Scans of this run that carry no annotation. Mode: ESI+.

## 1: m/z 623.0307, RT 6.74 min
267.9400 4
283.0194 4
287.9476 5
289.9486 7
331.9557 15
351.9577 10
353.9572 8
371.9649 6
373.9613 4
393.9695 20
413.9791 18
415.9761 14
455.9858 18
457.9747 5
475.9918 21
477.9894 35
478.9916 5
540.0073 100
541.0112 13
558.0166 27
559.0160 5
623.0323 76

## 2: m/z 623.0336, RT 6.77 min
269.9341 5
289.9388 10
311.9512 5
331.9527 10
333.9495 5
351.9619 11
352.9488 5
391.9838 5
393.9684 33
413.9753 15
415.9630 14
455.9843 17
457.9888 7
475.9973 22
477.9886 43
478.9878 6
539.8784 6
540.0042 100
541.0114 13
558.0126 30
559.0253 8
623.0343 85

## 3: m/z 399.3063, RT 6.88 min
98.9855 5
124.9988 5
133.9316 3
135.1248 3
162.0733 4
163.0123 4
173.1285 4
185.0803 4
216.9769 4
250.2469 3
264.2625 5
296.2769 3
319.1963 6
337.2058 24
338.2089 6
355.1935 5
355.2233 11
399.3077 100

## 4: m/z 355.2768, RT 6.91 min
98.0634 14
105.0383 6
112.9923 6
133.0668 6
149.0593 6
276.8713 5
285.1789 8
303.1818 9
333.2844 6
336.3215 36
355.2805 100

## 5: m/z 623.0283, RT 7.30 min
289.9465 8
291.9404 6
329.9586 8
331.9560 12
333.9528 6
351.9525 11
353.9590 7
371.9631 6
373.9637 9
393.9677 21
413.9748 18
415.9691 15
455.9902 20
457.9786 9
475.9923 20
477.9882 36
478.9732 7
540.0056 99
541.0055 14
558.0156 34
559.0250 8
623.0338 100

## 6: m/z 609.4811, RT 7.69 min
184.0707 9
200.9511 14
327.1583 5
327.2263 100
328.2266 20
353.1847 5
503.2187 7

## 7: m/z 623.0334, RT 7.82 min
247.9320 7
269.9464 9
289.9380 8
290.9271 6
311.9460 7
329.9550 8
331.9517 14
351.9653 9
352.9428 8
391.9736 6
393.9643 27
411.9794 8
413.9771 25
415.9624 14
455.9791 19
457.9884 9
475.9841 22
477.9887 53
540.0072 100
541.0134 14
558.0148 37
623.0333 96

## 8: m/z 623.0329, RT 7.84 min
125.9926 6
247.9333 6
289.9443 6
290.9333 5
291.9370 8
329.9609 8
331.9548 20
351.9668 14
353.9563 7
373.9619 6
393.9719 25
413.9739 13
415.9430 8
415.9753 16
455.9882 18
457.9816 8
475.9988 18
477.9868 37
540.0051 100
541.0015 8
558.0211 43
623.0320 93

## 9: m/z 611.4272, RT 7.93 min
135.0022 4
200.9520 8
201.0732 6
210.9792 2
335.2335 5
535.9465 2
611.4281 100

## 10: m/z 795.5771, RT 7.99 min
146.9812 23
184.0720 100
185.0875 4
186.0752 8
536.2186 4
597.4811 4
600.4424 5
603.5310 8
625.4872 5
655.5752 4
723.4980 8
724.5044 4
735.4973 5
749.5113 11
750.4509 4
780.4938 4
780.5396 5
781.5518 7
782.5772 17
783.5485 10
793.5421 7
795.5807 5

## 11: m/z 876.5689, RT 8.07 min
146.9809 59
184.0807 11
189.0052 5
299.1790 7
465.2281 5
603.5220 22
604.5204 10
623.4918 8
625.5134 51
626.4571 8
626.4948 7
626.5618 6
749.4617 21
749.5104 40
750.4966 15
750.5460 8
751.5318 10
808.5722 100
809.4473 6
809.5900 35
810.5684 8
810.6017 9

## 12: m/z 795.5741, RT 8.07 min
146.9810 30
184.0736 100
185.0730 5
577.5054 4
599.4762 4
599.5236 4
603.5178 4
613.5196 4
625.4552 4
625.5183 19
721.4725 7
723.5076 4
724.5077 7
749.5125 10
750.5045 4
751.5244 4
782.4273 5
782.5585 12
783.5295 6
783.5759 4
786.5659 5
786.6071 5

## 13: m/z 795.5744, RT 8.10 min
146.9824 29
184.0725 100
185.0706 7
329.2436 3
577.5141 3
597.4898 3
599.4778 5
603.5402 3
625.5132 16
626.5276 6
723.4912 6
735.5023 4
737.4972 3
749.5063 11
750.5296 3
780.5218 5
782.5677 18
783.5099 4
783.5597 6
786.5925 6
787.6149 3
788.6158 4

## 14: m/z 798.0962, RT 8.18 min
146.9801 20
184.0730 100
185.0801 9
577.5037 3
599.4900 3
603.5179 3
625.5212 11
626.4592 2
626.5137 6
723.4626 2
723.5087 7
749.5127 9
750.5056 5
780.5665 5
781.5537 2
782.4855 2
782.5510 12
783.5728 4
786.5646 6
786.6099 8
787.6135 6
796.5646 3

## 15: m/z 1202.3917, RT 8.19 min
146.9797 14
184.0680 23
226.9526 6
518.3063 6
603.4938 6
625.4293 6
625.5096 13
626.5143 6
724.4962 6
749.5176 30
750.5018 14
751.5109 10
780.5613 10
782.4963 8
782.5743 24
783.5721 13
806.5554 9
808.3993 10
808.5798 100
809.5862 62
810.5963 23
811.5961 12

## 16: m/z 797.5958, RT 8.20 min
146.9842 17
184.0735 100
185.0759 6
597.4773 3
599.5000 4
603.5405 5
604.5321 3
625.5186 11
626.5229 7
627.5048 3
723.4248 3
723.5027 4
749.5125 9
750.5073 7
780.5577 3
782.4527 2
782.5555 10
783.5502 6
784.5813 3
786.5994 17
787.5796 6
787.6240 5

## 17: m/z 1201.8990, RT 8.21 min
184.0739 12
226.9522 6
625.5214 7
749.4552 6
749.5143 13
756.5668 5
782.5823 11
783.5516 11
786.6083 7
808.3943 6
808.4522 10
808.5884 100
809.4751 9
809.5818 47
810.5172 9
810.5900 15
810.6315 9
811.5837 5
832.6022 5
850.5606 5
866.4905 5
866.5335 4

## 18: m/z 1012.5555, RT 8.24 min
125.0000 6
146.9813 19
363.2453 6
524.3011 7
603.5449 13
625.4272 7
625.5120 20
626.5254 7
673.5970 6
723.4937 11
749.4075 7
749.5099 34
750.4246 6
750.5085 18
756.5489 6
782.5388 8
806.5626 6
808.1164 6
808.5815 100
809.5862 56
810.5590 12
876.5857 7

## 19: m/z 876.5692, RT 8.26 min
123.1204 4
146.9813 74
164.9911 9
184.0752 11
465.2356 5
603.5250 11
604.5377 7
625.3860 4
625.4334 6
625.5096 47
626.5189 17
627.5364 4
747.4395 4
749.3777 6
749.5064 43
750.5095 23
751.5269 8
806.5573 7
808.4750 15
808.5833 100
809.5778 53
810.5910 15

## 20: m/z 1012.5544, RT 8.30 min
146.9810 28
184.0647 8
200.9565 6
226.9585 6
310.8433 5
336.9154 5
603.5282 9
625.5217 26
626.5054 12
749.5026 33
750.4545 6
750.5268 13
782.5766 7
808.4594 11
808.5739 100
809.4736 15
809.5856 63
810.5130 8
810.5906 26

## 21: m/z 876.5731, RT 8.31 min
146.9820 85
184.0766 5
465.2434 5
502.3334 4
603.4937 6
603.5423 14
604.5207 6
623.4968 4
625.5137 44
626.5262 20
627.5016 6
749.3367 5
749.5094 62
750.5043 29
751.5282 13
806.5850 5
808.4483 8
808.5878 100
809.4354 5
809.5861 43
810.5918 13
811.5806 4

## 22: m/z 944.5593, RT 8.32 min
184.0725 5
226.9435 3
430.9135 3
597.3916 3
625.5223 8
749.4288 4
749.5173 18
750.5147 5
751.5000 4
782.5746 6
806.5400 4
808.1119 3
808.4294 5
808.5836 100
809.3257 4
809.3773 3
809.5875 52
810.6052 13
811.6296 4
876.5270 3
876.5679 8
877.6049 5

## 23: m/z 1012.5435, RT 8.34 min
146.9825 29
247.1602 5
603.5156 7
603.5555 7
604.5348 6
625.5233 21
626.4969 10
697.4437 5
721.4479 5
749.5125 50
750.4611 8
750.5163 20
782.5433 6
808.4017 5
808.4560 10
808.4937 11
808.5757 100
809.4704 6
809.5831 49
810.4827 6
810.6022 9
876.5846 5

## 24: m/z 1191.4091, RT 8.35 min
146.9800 23
184.0737 100
185.0776 16
603.5361 6
625.4802 6
625.5157 14
626.5205 11
723.5104 7
749.5077 30
750.5060 12
780.5385 11
781.5533 11
782.5677 31
783.5612 10
786.6119 21
787.5914 14
808.4473 12
808.5798 91
809.4557 6
809.5120 9
809.5832 35
810.5928 13

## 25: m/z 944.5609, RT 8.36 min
146.9303 6
146.9819 55
147.9886 7
601.5082 5
603.5283 11
604.5344 9
625.5205 36
626.4757 8
626.5202 13
627.5173 6
749.3305 4
749.4241 11
749.5120 48
750.5164 15
808.3921 6
808.4473 5
808.5870 100
809.4451 7
809.5864 31
810.5311 6
810.5928 10
811.6002 6

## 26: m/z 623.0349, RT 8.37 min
204.9704 8
265.9422 8
269.9362 8
289.9157 7
289.9445 13
311.9442 8
331.9613 13
351.9644 13
393.9610 25
395.9504 11
413.9796 11
415.9716 18
455.9907 12
457.9801 12
475.9924 28
477.9916 28
478.9988 7
539.9514 19
540.0020 89
541.0086 15
558.0132 27
623.0295 100

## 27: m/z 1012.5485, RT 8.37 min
146.9503 6
146.9829 41
353.3214 5
603.5286 9
625.5202 25
626.5305 14
627.5095 6
747.4909 6
749.4238 8
749.5121 35
750.5075 20
750.5594 7
756.5374 7
780.5522 6
782.5685 6
783.5729 6
808.4090 5
808.5839 100
809.5921 56
810.5824 11
811.5934 10
944.5304 6

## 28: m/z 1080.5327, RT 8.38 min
146.9812 41
354.8659 7
494.2874 6
603.5327 8
625.5130 10
626.4992 9
749.3757 7
749.4304 6
749.4922 30
750.5114 22
756.5570 6
782.5776 15
808.3781 11
808.4647 21
808.5775 100
809.4109 7
809.5844 69
810.5259 10
810.5779 23
876.5719 15
877.5861 6
1044.1072 6

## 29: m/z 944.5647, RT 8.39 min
105.0645 5
146.9472 6
146.9804 62
184.0712 9
324.9843 5
326.0068 6
465.2744 5
502.3276 10
603.5160 13
604.5283 5
604.5758 5
625.5118 71
626.5148 15
627.5106 6
749.3762 5
749.4407 13
749.5068 53
750.4045 6
750.5126 26
808.5842 100
809.5842 67
810.5901 14

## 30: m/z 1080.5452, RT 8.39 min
146.9801 15
184.0806 4
226.9361 6
270.9869 4
625.4897 6
626.5206 13
749.4130 6
749.5235 18
750.5100 11
751.5121 8
782.5596 6
783.4058 5
783.6034 4
807.5362 4
808.3920 6
808.5823 100
809.3745 5
809.4522 6
809.5869 38
810.5836 18
811.6088 4
876.5613 4

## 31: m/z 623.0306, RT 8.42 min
200.9583 8
287.9507 7
289.9395 8
290.9291 8
291.9405 8
331.9625 7
333.9407 7
351.9633 8
371.9659 10
373.9587 8
393.9693 23
395.9655 11
413.9758 22
415.9756 16
455.9816 30
457.9869 11
475.9895 29
477.9893 52
539.9997 86
541.0187 16
558.0184 24
623.0327 100

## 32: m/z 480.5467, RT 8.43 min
128.0150 4
184.0746 4
256.3021 10
293.9923 3
480.5475 100

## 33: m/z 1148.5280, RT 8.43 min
146.9828 8
149.9890 5
164.9967 6
184.0722 18
270.9615 7
276.8683 5
603.5371 5
625.4482 5
625.5296 7
626.5087 6
749.5168 17
750.4981 13
756.5566 5
783.5593 9
784.4926 5
808.4677 13
808.5876 100
809.5949 44
810.5234 6
810.5934 15
876.5623 13
877.5865 14

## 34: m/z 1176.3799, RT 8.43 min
184.0716 54
185.0715 8
749.5130 8
750.5012 13
756.5321 15
756.5626 14
757.5409 9
758.5706 13
760.5920 16
780.5549 17
781.5446 16
782.5663 39
783.5807 24
786.5596 18
786.6137 28
787.5768 12
787.6165 11
808.5846 100
809.5210 25
809.5894 53
810.5785 11
876.5483 8

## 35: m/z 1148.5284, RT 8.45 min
146.9545 8
146.9820 11
184.0669 14
226.9438 8
625.5161 15
626.5302 6
723.4758 8
749.4702 19
750.5214 15
753.5814 8
756.5838 6
782.5562 14
807.5800 6
808.3801 6
808.4449 10
808.5825 100
809.4921 19
809.5859 61
810.5796 15
876.5058 9
876.5719 13
877.5576 7

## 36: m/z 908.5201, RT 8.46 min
146.9794 23
206.0483 6
226.9522 7
305.8997 10
305.9243 10
305.9783 100
306.9802 12
430.9254 8
576.5084 5
597.4883 5
603.5269 7
625.5185 15
626.4011 6
749.5070 18
750.5077 8
780.5461 7
782.5823 8
808.4650 6
808.5104 9
808.5908 22
809.5884 17
908.5173 18

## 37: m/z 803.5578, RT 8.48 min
124.9957 6
146.9801 67
184.0729 77
185.0754 9
200.9460 6
336.9274 7
362.9085 6
378.9208 6
465.2277 7
601.5349 6
603.5280 19
623.4574 12
623.5004 15
625.3619 6
625.5159 79
738.5624 10
747.3870 7
747.4904 14
749.3167 6
749.5024 100
750.5140 7
801.6995 7

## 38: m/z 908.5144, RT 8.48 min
125.0053 6
146.9747 19
184.0731 14
226.9407 8
246.9158 6
305.9760 100
306.9890 14
323.9908 8
352.9191 7
421.2277 6
465.2433 10
549.8768 6
599.4896 10
603.5532 8
604.5341 6
625.5139 10
723.4784 7
749.4769 8
780.5588 8
782.5545 12
808.5723 32
809.5806 17

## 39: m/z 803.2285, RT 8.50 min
125.0058 11
146.9804 70
164.9940 6
184.0242 8
184.0737 100
185.0719 10
188.0218 6
226.9536 12
294.9381 8
465.2494 8
524.3102 8
603.5349 17
604.5372 6
623.4923 12
624.4390 7
624.4965 7
625.3924 7
625.5016 66
626.4032 6
747.4929 18
749.4567 22
749.5173 71

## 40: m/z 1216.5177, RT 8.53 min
146.9841 11
147.9807 6
226.9418 6
504.3737 6
577.5187 6
603.5333 6
625.5031 8
749.5197 22
750.5096 10
780.5335 13
781.4682 6
782.5400 19
783.5524 6
808.5790 100
809.4218 7
809.5823 54
810.5508 14
810.6188 27
811.5174 7
866.5156 6
876.5728 19
944.5326 13

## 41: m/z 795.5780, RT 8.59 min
146.9830 25
184.0074 2
184.0731 100
185.0767 5
597.4681 2
604.5385 2
625.4282 2
625.5152 8
626.5194 6
721.4828 2
722.4642 2
723.4851 2
749.5089 12
750.5081 7
780.4874 2
780.5551 3
782.5764 7
783.5158 3
783.5869 2
784.5724 2
786.5935 11
787.6061 7

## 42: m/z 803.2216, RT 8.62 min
146.9822 58
184.0331 11
184.0731 100
185.0821 12
200.9536 9
226.9494 28
362.9233 10
465.2432 10
603.5198 15
623.5297 12
625.4322 12
625.4589 12
625.5216 64
747.4641 15
747.5015 21
748.4002 10
748.5187 10
749.3553 10
749.4134 18
749.5104 66
750.5292 11
781.5726 11

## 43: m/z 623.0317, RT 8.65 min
269.9312 8
270.9801 6
289.9077 7
289.9356 8
331.9488 18
349.9481 7
351.9538 11
352.9392 10
353.9629 11
393.9549 22
395.9532 8
413.9784 14
415.9717 18
416.9502 11
455.9651 7
475.9825 28
477.9896 25
478.9884 9
540.0089 84
541.0098 16
558.0187 45
623.0291 100

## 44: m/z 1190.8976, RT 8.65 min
184.0702 43
185.0694 8
724.4952 7
749.4978 14
750.5381 8
780.5011 7
780.5544 15
781.5497 7
782.5488 25
783.5742 13
784.5811 7
786.6009 32
787.5729 17
788.5788 7
790.5362 6
808.4493 20
808.4854 26
808.5828 100
809.4931 14
809.5800 50
810.5818 23
866.5411 7

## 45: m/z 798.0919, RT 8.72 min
146.9827 13
184.0721 100
185.0757 8
226.9506 4
597.4823 3
599.5017 4
603.5342 4
604.5372 2
625.4695 4
625.5109 10
626.4027 2
626.5231 5
723.4892 3
724.4706 2
749.5051 9
750.5043 8
782.4970 3
782.5461 6
783.5463 3
786.5970 13
787.5615 3
787.6097 3

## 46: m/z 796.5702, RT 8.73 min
146.9831 11
184.0728 100
185.0618 3
597.4803 3
598.4813 3
603.5139 2
625.4683 2
625.5211 8
626.5203 5
721.4815 4
723.4548 3
749.4937 10
750.5110 6
751.4821 3
751.5469 2
780.5353 2
782.5649 4
783.5690 3
786.6055 12
787.6024 8
788.6127 2
794.5308 2

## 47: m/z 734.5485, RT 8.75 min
98.9872 1
125.0029 1
158.9638 2
175.1367 1
184.0728 100
185.0770 6
200.9556 4
216.9226 2
226.9513 2
367.2242 2
379.2546 2
399.2809 1
436.2752 1
454.2910 30
455.1931 1
455.2259 1
455.2943 9
456.2983 1
731.6133 1
732.5250 2
732.6110 1

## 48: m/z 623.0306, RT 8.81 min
216.9186 12
226.9513 11
248.9172 8
269.9373 10
331.9372 17
351.9455 10
353.9532 10
393.9572 19
413.9884 11
415.9711 13
455.9654 16
455.9944 25
456.9976 11
457.9870 14
475.9603 9
475.9948 23
477.9910 68
478.9883 14
540.0081 100
540.9905 13
558.0208 34
623.0342 82

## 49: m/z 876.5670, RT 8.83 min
146.9516 5
146.9821 100
147.9899 4
164.9944 8
200.9496 7
226.9542 5
336.9305 5
465.2338 4
603.5318 21
604.4733 5
604.5353 10
625.4426 14
625.5189 57
626.5179 31
627.4940 5
749.3643 4
749.5134 59
750.5026 30
751.5139 7
808.5791 87
809.5855 49
810.5809 15

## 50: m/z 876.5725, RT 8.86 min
146.9822 94
216.9246 7
226.9565 11
270.9774 5
352.8929 5
465.2113 5
603.5349 27
604.4581 6
604.5427 13
605.5392 7
625.3702 5
625.5106 75
626.4507 7
626.5220 26
627.5223 8
749.5088 63
750.5089 31
751.5045 12
808.4009 5
808.5837 100
809.5884 57
810.5929 21

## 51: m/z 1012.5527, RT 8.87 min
146.9812 27
216.9191 9
226.9456 10
270.9822 4
336.9299 10
465.2506 4
472.9067 5
625.5135 22
626.5216 11
627.4952 5
749.4321 11
749.5189 32
750.5143 21
751.5041 4
806.5547 4
807.6063 5
808.5814 100
809.4103 5
809.5928 41
810.5930 12
876.5622 6
877.5914 4

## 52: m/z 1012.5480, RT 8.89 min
140.0851 4
146.9830 18
158.9596 4
164.9744 4
226.9158 4
226.9483 5
270.9787 4
378.8991 4
404.8967 4
462.8709 4
532.8739 4
603.5410 4
625.5180 18
626.5048 9
749.4020 7
749.5182 26
750.4883 10
807.6132 4
808.4601 8
808.5826 100
809.5903 45
810.5854 11

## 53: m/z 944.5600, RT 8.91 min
146.9825 39
164.9924 8
200.9565 11
226.9466 9
270.9827 8
336.9235 8
404.9132 5
465.2077 5
603.5309 17
604.5391 7
625.4082 5
625.5187 32
626.5208 17
627.5281 9
749.5143 45
750.5102 18
751.5365 5
808.3671 5
808.5854 100
809.4738 13
809.5967 39
810.5863 10

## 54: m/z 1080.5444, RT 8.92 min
146.9852 13
174.9621 6
200.9468 7
226.9533 9
464.8935 6
625.4578 6
625.5255 9
626.4963 9
723.4979 9
749.5198 19
750.5172 10
751.5096 8
808.4415 6
808.5889 100
809.4178 7
809.5389 32
809.5925 63
810.4828 6
810.5359 10
810.6199 12
811.5963 7
876.5426 9

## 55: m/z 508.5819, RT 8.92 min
135.0014 4
184.8886 3
234.9174 4
257.1136 3
264.2752 8
312.1033 3
508.5812 100

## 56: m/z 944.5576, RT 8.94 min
135.0025 5
146.9834 91
164.9943 6
200.9454 9
226.9477 9
270.9758 7
336.9210 7
603.5399 16
604.5472 17
625.4279 6
625.5154 46
626.5222 11
627.5422 13
749.5174 43
750.5247 22
751.5185 8
782.5787 6
808.4599 7
808.5821 100
809.5735 39
810.5878 23
810.6610 6

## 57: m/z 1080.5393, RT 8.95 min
109.1042 10
146.9827 24
200.9565 13
216.9196 7
226.9489 19
472.8947 9
603.5058 7
603.5447 13
625.3940 6
625.5060 18
626.5289 13
749.4117 5
749.5085 32
750.5188 15
780.4990 6
808.5925 100
809.5200 25
809.5939 43
810.5890 26
811.6020 10
877.5731 8
960.8610 6

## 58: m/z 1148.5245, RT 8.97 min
158.9637 9
226.9534 24
342.8637 5
362.9468 6
430.8970 7
592.3552 5
607.2564 5
625.5065 9
626.5071 9
748.4808 6
749.4241 7
749.5024 21
750.4827 11
750.5272 7
807.6631 5
808.5743 100
809.5837 33
810.5905 7
811.5923 5
876.5190 9
876.6038 10
877.5695 8

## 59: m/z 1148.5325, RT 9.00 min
146.9794 21
158.9612 14
216.9268 10
226.9498 11
229.0205 6
362.9214 7
472.8957 8
546.8603 7
625.4924 22
625.5312 8
749.4116 10
749.5112 18
749.5350 18
750.4974 12
756.5139 6
808.5812 100
809.5838 53
810.5786 10
810.6238 13
818.8115 8
862.6788 6
876.5245 14

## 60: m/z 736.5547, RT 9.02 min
124.9938 3
158.9633 7
184.0729 100
185.0779 9
200.9540 18
216.9174 5
224.0496 3
226.9486 14
260.9394 3
270.9787 3
328.8950 3
436.2896 3
454.1755 4
454.2891 60
455.2988 14
456.2960 7
477.2695 3
732.5156 4
733.5806 3
734.4440 3
734.5140 7
736.5447 43

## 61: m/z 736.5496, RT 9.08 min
134.9724 2
158.9681 3
184.0739 43
185.0582 2
185.0721 4
197.1265 2
200.9189 3
200.9533 7
226.9508 15
270.9767 4
312.9709 2
326.9043 3
336.9336 4
379.2439 3
394.8933 2
436.2724 3
454.1917 4
454.2920 100
455.2937 38
456.3010 7
734.5868 3
736.5502 72

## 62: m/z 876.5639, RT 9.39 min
134.9920 8
146.9834 56
158.9695 14
200.9508 16
216.9259 30
226.9529 12
270.9743 12
336.9146 12
410.8537 11
560.4458 8
560.5025 11
603.5348 21
625.5209 45
626.5153 17
749.4274 8
749.4889 23
750.5126 15
808.3606 10
808.5884 100
809.5752 39
810.5876 27
811.6140 8

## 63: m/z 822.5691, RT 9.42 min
216.8900 10
216.9228 100
218.9229 30
226.9246 9
226.9516 31
286.8820 5
326.8958 5
336.9206 5
351.1937 6
352.8850 6
354.8812 5
362.9253 6
410.8584 6
420.9009 9
421.2437 5
471.1401 5
560.4071 6
560.5018 31
561.5060 20
562.4965 5
616.8900 5
749.5275 5

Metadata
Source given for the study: animalia
Mass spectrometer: maXis
Preparation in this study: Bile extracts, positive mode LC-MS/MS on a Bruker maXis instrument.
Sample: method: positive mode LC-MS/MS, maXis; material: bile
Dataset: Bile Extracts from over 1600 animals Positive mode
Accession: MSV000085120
